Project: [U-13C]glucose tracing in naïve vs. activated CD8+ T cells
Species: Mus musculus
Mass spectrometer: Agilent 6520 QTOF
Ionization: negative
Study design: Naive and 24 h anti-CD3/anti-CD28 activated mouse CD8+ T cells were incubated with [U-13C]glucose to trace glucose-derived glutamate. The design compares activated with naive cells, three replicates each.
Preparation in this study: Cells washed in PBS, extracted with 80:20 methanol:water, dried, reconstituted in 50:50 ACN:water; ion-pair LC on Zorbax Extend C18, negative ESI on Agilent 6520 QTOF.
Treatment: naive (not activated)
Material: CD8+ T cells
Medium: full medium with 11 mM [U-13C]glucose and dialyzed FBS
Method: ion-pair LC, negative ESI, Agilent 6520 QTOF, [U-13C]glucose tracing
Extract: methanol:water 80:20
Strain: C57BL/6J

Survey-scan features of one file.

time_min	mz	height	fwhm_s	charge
6.52	969.338	1.6e3	2	-
6.52	578.805	1.6e3	3	-
6.52	1089.298	1.4e3	2	-
6.52	1016.652	1.4e3	1	-
6.52	1169.272	1.4e3	1	-
6.52	1129.283	1.2e3	2	-
6.52	1216.588	1.2e3	2	-
6.52	1105.628	3.6e3	2	1
6.52	954.686	3.4e3	2	-
6.52	1074.644	2.7e3	2	-
6.52	874.716	2.6e3	2	-
6.52	922.023	2.5e3	2	-
6.52	1165.610	2.4e3	2	-
6.52	962.015	2.2e3	2	-
6.52	1041.988	2.1e3	2	-
6.52	1081.971	2.1e3	2	-
6.52	1001.996	2.0e3	2	-
6.52	882.041	2.0e3	2	-
6.52	1214.596	2.0e3	2	-
6.52	1354.545	1.7e3	2	-
6.52	698.765	1.6e3	3	-
6.52	889.366	1.6e3	2	-
6.52	1161.942	1.6e3	2	-
6.52	1361.869	1.3e3	2	-
6.52	1281.897	1.3e3	2	-
6.52	1289.229	1.2e3	2	-
6.52	1249.255	1.2e3	2	-
6.52	1225.588	1.2e3	2	-
6.53	1012.677	3.5e3	1	-
6.53	1027.331	3.3e3	1	-
6.53	1067.316	3.3e3	1	-
6.53	940.033	3.2e3	1	-
6.53	994.671	3.2e3	1	-
6.53	1020.005	3.1e3	1	-
6.53	907.372	3.1e3	2	-
6.53	1107.304	2.8e3	1	-
6.53	1059.994	2.8e3	1	-
6.53	1114.635	2.8e3	1	-
6.53	1143.628	2.7e3	2	-
6.53	1274.575	2.6e3	2	-
